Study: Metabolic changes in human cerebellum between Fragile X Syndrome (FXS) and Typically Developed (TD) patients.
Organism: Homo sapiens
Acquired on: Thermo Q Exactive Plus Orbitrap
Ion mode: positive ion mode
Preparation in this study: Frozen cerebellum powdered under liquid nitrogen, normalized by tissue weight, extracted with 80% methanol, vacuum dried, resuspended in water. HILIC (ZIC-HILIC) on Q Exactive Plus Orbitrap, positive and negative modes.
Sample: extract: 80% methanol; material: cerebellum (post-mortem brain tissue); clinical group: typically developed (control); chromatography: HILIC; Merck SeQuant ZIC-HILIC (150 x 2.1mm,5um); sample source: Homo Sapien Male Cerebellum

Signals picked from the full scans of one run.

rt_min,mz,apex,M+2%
11.53,81.070,3.0e4,-
11.53,235.080,3.0e4,-
11.53,217.054,2.8e4,-
11.53,158.991,2.3e4,-
11.53,122.007,2.1e4,-
11.53,256.263,2.1e4,-
11.55,832.539,3.6e4,-
11.55,251.054,3.1e4,-
11.55,143.154,2.2e4,-
11.58,231.005,3.0e4,-
11.58,185.128,2.6e4,-
11.58,208.133,2.6e4,-
11.58,195.138,2.6e4,-
11.58,122.077,2.4e4,-
11.58,97.065,2.2e4,-
11.58,180.138,2.2e4,-
11.60,173.165,2.2e4,-
11.63,189.135,2.1e5,-
11.63,712.149,5.9e4,-
11.63,988.819,3.7e4,-
11.63,171.142,2.7e4,-
11.63,151.087,2.4e4,-
11.63,129.066,2.4e4,-
11.63,255.232,2.3e4,-
11.65,832.473,3.7e4,-
11.65,157.097,3.0e4,-
11.65,353.207,2.6e4,-
11.67,144.102,1.7e5,-
11.67,533.387,4.2e4,-
11.67,164.128,2.5e4,-
11.67,285.181,2.3e4,-
11.67,210.197,2.2e4,-
11.70,198.185,2.6e4,-
11.70,309.041,2.5e4,-
11.70,204.123,2.4e4,-
11.70,138.091,2.4e4,-
11.70,226.180,2.2e4,-
11.70,258.206,1.9e4,-
11.72,124.112,2.9e4,-
11.72,125.082,2.5e4,-
